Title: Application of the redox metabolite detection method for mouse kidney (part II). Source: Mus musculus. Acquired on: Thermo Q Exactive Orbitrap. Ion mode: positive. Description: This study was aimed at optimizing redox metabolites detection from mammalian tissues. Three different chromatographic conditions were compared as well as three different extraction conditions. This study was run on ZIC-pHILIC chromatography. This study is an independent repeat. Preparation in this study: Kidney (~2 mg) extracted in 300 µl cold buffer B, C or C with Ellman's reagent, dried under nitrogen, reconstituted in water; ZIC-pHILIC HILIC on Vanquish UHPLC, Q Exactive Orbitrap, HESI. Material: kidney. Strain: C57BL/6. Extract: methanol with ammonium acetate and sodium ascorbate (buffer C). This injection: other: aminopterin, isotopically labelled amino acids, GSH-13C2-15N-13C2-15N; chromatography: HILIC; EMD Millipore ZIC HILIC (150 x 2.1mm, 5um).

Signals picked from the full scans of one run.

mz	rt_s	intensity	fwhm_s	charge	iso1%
234.145	678	2.3e5	19	-	-
306.129	678	2.1e5	17	-	-
204.027	678	1.6e5	9	-	-
131.118	678	1.5e5	24	-	-
391.182	678	1.0e5	19	-	-
483.015	680	1.1e6	17	1	14
320.108	680	9.0e5	15	-	-
106.111	680	8.8e5	28	-	-
105.113	680	7.5e5	30	-	-
399.224	680	5.8e5	15	1	19
352.117	680	5.0e5	11	-	-
298.052	680	4.3e5	15	-	-
465.053	680	4.2e5	15	-	-
84.044	680	3.6e5	13	-	-
606.132	680	3.3e5	11	-	-
104.096	680	2.7e5	6	-	-
227.115	680	2.4e5	22	-	-
471.059	680	2.4e5	15	-	-
274.139	680	2.1e5	13	-	-
140.995	680	2.0e5	15	-	-
127.039	680	1.6e5	11	-	-
282.111	680	1.5e5	11	-	-
259.140	680	1.4e5	13	-	-
98.984	680	1.1e5	22	-	-
299.085	682	9.8e5	13	-	-
385.208	682	7.8e5	15	-	-
669.162	682	7.7e5	13	1	24
689.047	682	5.1e5	6	-	-
519.170	682	4.6e5	9	-	-
691.144	682	3.4e5	11	-	-
814.238	682	2.8e5	9	-	-
148.114	682	2.6e5	32	-	-
689.206	682	2.3e5	24	-	-
124.059	682	2.2e5	30	-	-
104.119	682	1.4e5	11	-	-
291.082	682	1.4e5	11	-	-
125.071	682	1.3e5	161	-	-
102.055	682	1.2e5	15	-	-
488.191	682	1.2e5	13	-	-
538.163	682	1.2e5	13	-	-
145.097	684	9.8e5	19	1	8
104.113	684	5.4e5	15	-	-
97.991	684	4.3e5	316	-	-
104.114	684	3.9e5	6	-	-
260.196	684	1.6e5	11	-	-
488.395	684	1.5e5	153	-	-
139.018	684	1.3e5	33	-	-
263.087	687	1.1e6	15	1	10
104.112	687	8.4e5	22	-	-
128.071	687	7.0e5	19	-	-
146.165	687	6.4e5	28	-	-
507.123	687	5.8e5	17	-	-
746.468	687	4.7e5	21	-	-
537.099	687	4.1e5	13	2	35
346.126	687	3.9e5	15	-	-
249.144	687	3.5e5	17	-	-
384.093	687	2.1e5	15	-	-
297.122	687	2.0e5	13	-	-
244.071	687	1.7e5	17	-	-
315.059	687	1.6e5	15	-	-
200.164	687	1.6e5	474	-	-
416.202	687	1.4e5	17	-	-
383.229	687	1.2e5	13	-	-
182.084	687	1.2e5	15	-	-
252.992	687	1.1e5	11	-	-
356.167	687	9.6e4	13	-	-
273.119	687	8.8e4	11	-	-
233.124	689	1.1e6	15	1	8
306.093	689	2.4e5	15	-	-
325.143	689	1.9e5	26	-	-
349.082	689	1.9e5	9	-	-
321.051	689	1.9e5	22	-	-
281.030	689	1.7e5	24	-	-
392.055	689	1.7e5	13	-	-
379.238	689	1.7e5	253	-	-
301.150	689	1.6e5	28	-	-
446.090	689	1.6e5	20	-	-
529.104	689	1.4e5	11	-	-
322.047	689	1.2e5	13	-	-
189.135	689	1.2e5	22	-	-
192.050	691	8.5e5	15	-	-
332.108	691	5.3e5	13	-	-
389.068	691	3.2e5	15	-	-
688.895	691	2.7e5	22	-	-
177.087	691	2.7e5	24	-	-
190.035	691	1.2e5	52	-	-
321.177	691	1.0e5	15	-	-
149.117	691	8.6e4	20	-	-
262.139	693	1.3e6	17	1	11
287.135	693	8.5e5	15	1	14
261.037	693	6.4e5	32	-	-
333.084	693	5.4e5	13	-	-
689.126	693	5.2e5	11	-	-
405.127	693	5.1e5	15	1	15
307.161	693	3.6e5	15	-	-
287.038	693	2.2e5	24	-	-
314.095	693	1.7e5	11	-	-
350.119	693	1.7e5	15	-	-
575.151	693	1.7e5	13	-	-
174.040	693	1.5e5	41	-	-
385.015	693	1.4e5	17	-	-
336.140	693	1.2e5	11	-	-
290.098	693	1.1e5	11	-	-
230.027	693	8.8e4	20	-	-
251.000	693	8.8e4	81	-	-
413.239	693	8.8e4	11	-	-
147.113	693	8.1e4	15	-	-
191.103	695	8.0e5	15	1	9
355.019	695	3.7e5	13	-	-
269.116	695	2.8e5	17	-	-
283.019	695	9.5e4	17	-	-
365.160	697	1.7e5	13	-	-
172.116	697	9.7e4	263	-	-
265.111	700	1.3e6	41	-	-
290.146	700	8.5e5	17	1	6
142.948	700	2.7e5	22	-	-
168.990	700	2.1e5	15	-	-
275.135	700	1.5e5	22	-	-
365.105	700	1.4e5	20	-	-
345.127	700	1.0e5	9	-	-
150.979	700	9.2e4	11	-	-
304.161	702	6.6e5	13	1	13
247.140	702	4.6e5	17	-	-
132.102	702	3.9e5	33	-	-
122.071	702	1.7e5	37	-	-
198.097	702	9.6e4	54	-	-
640.117	702	8.4e4	9	-	-
176.147	704	3.8e5	17	1	14
486.202	704	3.2e5	13	1	24
276.155	704	2.8e5	15	-	-
516.426	704	1.8e5	146	-	-
266.115	704	1.5e5	43	-	-
300.191	704	1.1e5	26	-	-
221.149	704	1.0e5	15	-	-
484.277	706	3.9e5	17	1	25
590.090	706	3.3e5	15	-	-
307.124	706	3.2e5	17	-	-
124.087	706	1.8e5	165	-	-
363.023	706	1.4e5	22	-	-
657.124	706	1.1e5	13	-	-
385.005	706	9.8e4	22	-	-
635.142	708	1.1e6	15	1	25
709.935	708	7.9e5	37	-	-
316.161	708	7.6e5	20	1	13
162.076	708	6.0e5	11	-	-
621.444	708	5.0e5	37	-	-
230.096	708	4.1e5	7	-	-
137.046	708	3.4e5	11	-	-
292.042	708	3.4e5	15	-	-
126.022	708	3.3e5	9	-	-
308.081	708	2.8e5	13	-	-
278.033	708	2.8e5	30	-	-
114.066	708	2.6e5	7	-	-
669.079	708	2.5e5	17	1	29
185.077	708	2.5e5	15	-	-
180.087	708	2.2e5	44	-	-
688.973	708	2.2e5	11	-	-
689.208	708	1.9e5	26	-	-
166.071	708	1.7e5	11	-	-
296.998	708	1.6e5	15	-	-
566.176	708	1.6e5	15	-	-
440.145	708	1.3e5	11	-	-
828.591	708	1.2e5	37	-	-
338.156	708	1.2e5	15	-	-
275.016	708	1.2e5	13	-	-
134.045	708	1.1e5	17	-	-
755.091	708	1.1e5	15	-	-
164.008	708	1.0e5	65	-	-
651.110	708	9.7e4	15	-	-
349.074	708	9.6e4	17	-	-
252.159	708	8.7e4	74	-	-
240.142	708	8.1e4	187	-	-
98.984	708	8.1e4	44	-	-
814.238	708	7.8e4	9	-	-
621.319	711	4.4e5	37	-	-
733.109	711	2.6e5	13	1	32
249.072	711	2.5e5	17	-	-
684.256	711	2.2e5	15	1	26
270.064	711	1.2e5	17	-	-
710.651	711	8.5e4	24	-	-
204.087	711	7.8e4	48	-	-
621.570	713	4.3e5	39	-	-
711.127	713	4.3e5	15	1	29
269.098	713	1.1e5	30	-	-
399.053	713	9.1e4	15	-	-
709.792	715	6.3e5	39	-	-
487.156	715	6.1e5	13	1	27
142.939	715	4.4e5	20	-	-
710.365	715	3.9e5	37	-	-
278.572	715	2.9e5	15	-	-
828.090	715	2.7e5	41	3	80
253.103	715	2.2e5	46	-	-
337.171	715	2.2e5	22	-	-
262.888	715	1.9e5	17	-	-
621.821	715	1.6e5	28	-	-
544.457	715	1.3e5	100	-	-
993.707	715	1.1e5	28	-	-
407.269	715	9.8e4	135	-	-
384.077	715	9.6e4	17	-	-
259.021	715	8.1e4	15	-	-
444.032	717	8.9e5	26	1	13
710.078	717	7.5e5	39	-	-
621.194	717	4.1e5	39	2	73
709.649	717	2.5e5	50	-	-
686.165	717	1.6e5	13	-	-
466.014	717	1.6e5	20	-	-
320.109	717	1.5e5	13	-	-
164.920	719	1.3e5	22	-	-
746.136	720	9.7e4	22	-	-
304.079	721	2.8e5	15	-	-
302.146	721	1.6e5	15	-	-
327.097	721	1.1e5	13	-	-
204.147	721	8.6e4	22	-	-
578.120	724	7.3e5	15	1	22
215.016	724	4.5e5	13	-	-
612.057	724	1.5e5	15	-	-
256.030	724	1.2e5	20	-	-
827.756	724	1.2e5	20	-	-
600.103	724	1.1e5	11	-	-
828.758	724	1.1e5	15	-	-
291.155	724	8.3e4	31	-	-
710.221	726	6.1e5	39	-	-
322.992	726	2.9e5	20	-	-
710.508	726	1.9e5	33	-	-
229.032	726	1.9e5	13	-	-
621.069	726	1.7e5	33	-	-
238.155	726	1.1e5	46	-	-
189.123	726	1.1e5	61	-	-
223.144	726	9.0e4	33	-	-
301.152	728	4.0e5	22	1	14
827.922	728	2.8e5	33	3	102
341.003	728	2.7e5	20	-	-
399.145	728	1.9e5	41	-	-
362.985	728	1.4e5	20	-	-
376.124	728	1.0e5	15	-	-
381.079	728	1.0e5	15	-	-
240.170	728	9.4e4	24	-	-
340.187	728	9.3e4	20	-	-
333.140	728	8.5e4	26	-	-
404.250	728	8.5e4	17	-	-
499.117	728	8.0e4	15	-	-
118.086	730	7.5e5	9	-	-
165.087	730	2.1e5	13	-	-
126.022	730	2.0e5	9	-	-
118.061	730	1.7e5	9	-	-
280.092	730	1.6e5	11	-	-
160.133	730	1.5e5	11	-	-
114.066	730	1.4e5	9	-	-
204.123	730	1.2e5	11	-	-
203.053	730	1.1e5	28	-	-
206.152	732	1.1e6	13	2	23
188.115	732	3.1e5	13	-	-
464.082	735	7.8e5	15	1	14
640.045	735	4.7e5	17	1	18
606.085	735	3.2e5	17	1	21
662.028	735	1.4e5	17	-	-
205.154	735	1.3e5	37	-	-
246.001	735	1.2e5	41	-	-
348.151	735	1.0e5	15	-	-
628.067	735	9.2e4	15	-	-
411.187	737	6.5e5	15	1	20
375.224	737	4.7e5	15	1	15
188.176	737	1.7e5	74	-	-
486.064	737	1.5e5	15	-	-
230.027	737	1.2e5	44	-	-
147.113	737	1.1e5	35	-	-
436.342	737	8.0e4	127	-	-
415.219	739	2.0e5	15	-	-
406.146	741	5.4e5	15	1	17
142.948	741	3.8e5	198	-	-
400.145	741	1.4e5	15	-	-
175.119	741	1.1e5	26	-	-
428.128	743	1.3e5	15	-	-
146.165	745	1.1e6	39	1	8
742.202	745	8.5e5	13	1	34
429.198	745	6.0e5	15	1	20
234.077	745	2.6e5	39	-	-
116.107	745	1.8e5	48	-	-
324.158	745	1.2e5	15	-	-
232.043	745	9.2e4	46	-	-
451.180	745	8.1e4	13	-	-
371.604	748	8.7e5	15	2	33
627.201	748	7.6e5	15	1	24
764.184	748	2.4e5	11	1	30
649.183	748	1.2e5	15	-	-
266.966	748	1.2e5	37	-	-
129.139	748	8.3e4	39	-	-
144.927	748	8.3e4	44	-	-
226.180	748	7.9e4	243	-	-
224.139	750	1.2e5	28	-	-
250.051	752	1.3e5	39	-	-
198.905	752	8.5e4	41	-	-
732.461	756	1.3e6	26	-	-
732.377	756	1.2e6	26	-	-
732.711	756	5.7e5	26	-	-
676.195	756	3.9e5	24	-	-
341.003	756	3.1e5	15	-	-
112.087	756	2.7e5	33	-	-
209.128	756	2.1e5	22	-	-
246.181	756	1.8e5	20	-	-
358.030	756	9.8e4	13	-	-
468.209	756	9.7e4	15	-	-
685.180	756	8.8e4	15	-	-
343.093	756	8.6e4	13	-	-
355.234	756	8.0e4	17	-	-
798.866	759	1.2e6	26	-	-
798.775	759	1.1e6	24	-	-
732.544	759	1.1e6	24	-	-
799.139	759	9.4e5	24	-	-
878.652	759	3.3e5	31	-	-
976.391	759	2.3e5	24	-	-
976.501	759	1.8e5	24	-	-
975.946	759	1.4e5	13	3	161
328.057	759	1.2e5	13	-	-
498.219	759	8.3e4	11	-	-
732.294	761	8.5e5	28	3	95
798.684	761	7.0e5	22	-	-
799.321	761	3.9e5	33	-	-
798.592	761	3.2e5	17	-	-
732.878	761	1.8e5	31	-	-
878.451	761	1.8e5	24	2	157
189.149	761	9.0e4	17	-	-
799.047	763	1.1e6	33	-	-
306.075	763	4.9e5	15	-	-
878.751	763	4.4e5	17	-	-
732.794	763	3.9e5	28	-	-
878.551	763	3.8e5	24	2	59
732.127	763	3.7e5	17	-	-
799.412	763	2.5e5	24	-	-
675.964	763	2.1e5	13	-	-
891.459	763	2.0e5	33	-	-
976.168	763	1.9e5	33	-	-
799.502	763	1.8e5	11	-	-
976.056	763	1.8e5	22	-	-
626.010	763	1.3e5	20	-	-
731.126	763	9.8e4	11	-	-
163.108	765	6.3e5	26	-	-
878.852	765	3.8e5	22	-	-
676.272	765	2.7e5	24	-	-
891.356	765	1.8e5	28	-	-
640.972	765	1.5e5	17	-	-
976.613	765	1.1e5	33	-	-
735.706	765	1.0e5	15	-	-
164.128	765	7.8e4	83	-	-
625.006	767	7.5e5	20	-	-
743.132	767	6.6e5	31	-	-
422.036	767	5.9e5	17	1	14
581.042	767	5.4e5	15	1	17
676.118	767	3.8e5	22	-	-
743.382	767	2.9e5	33	-	-
676.041	767	2.6e5	24	-	-
618.989	767	2.6e5	17	1	19
686.123	767	2.6e5	15	-	-
743.466	767	2.1e5	15	-	-
646.989	767	1.8e5	20	-	-
686.276	767	1.6e5	11	-	-
990.396	767	1.3e5	13	-	-
732.962	767	1.1e5	17	-	-
97.028	767	1.0e5	7	-	-
744.962	767	1.0e5	11	-	-
810.507	769	9.7e5	26	-	-
810.689	769	8.4e5	26	-	-
810.599	769	8.1e5	33	-	-
799.230	769	7.3e5	24	-	-
810.416	769	6.2e5	26	-	-
810.780	769	6.1e5	28	-	-
732.210	769	6.0e5	24	-	-
742.965	769	5.2e5	33	3	85
810.871	769	3.7e5	39	-	-
742.882	769	3.2e5	31	3	165
810.963	769	2.8e5	20	-	-
891.558	769	2.6e5	24	-	-
132.102	769	2.5e5	41	-	-
676.350	769	2.2e5	17	-	-
130.086	769	2.0e5	22	-	-
685.969	769	2.0e5	26	-	-
686.046	769	1.9e5	28	-	-
742.799	769	1.9e5	13	-	-
676.426	769	1.5e5	26	-	-
891.257	769	1.4e5	17	2	103
189.151	769	1.3e5	20	-	-
686.201	769	1.3e5	15	-	-
190.157	769	1.2e5	20	-	-
662.953	769	9.0e4	17	-	-
732.044	769	8.0e4	13	-	-
811.053	772	1.9e5	33	-	-
675.963	772	1.5e5	9	-	-
746.214	773	1.4e5	22	-	-
746.462	773	1.2e5	9	-	-
115.087	774	6.3e5	22	-	-
891.658	774	1.7e5	35	-	-
685.892	774	1.5e5	20	-	-
70.065	774	1.3e5	22	-	-
891.858	774	1.2e5	15	-	-
675.888	774	9.7e4	13	-	-
891.958	774	8.8e4	15	-	-
72.081	774	8.2e4	116	-	-
743.634	775	1.2e5	15	-	-
743.049	776	5.9e5	28	-	-
132.077	776	4.3e5	9	-	-
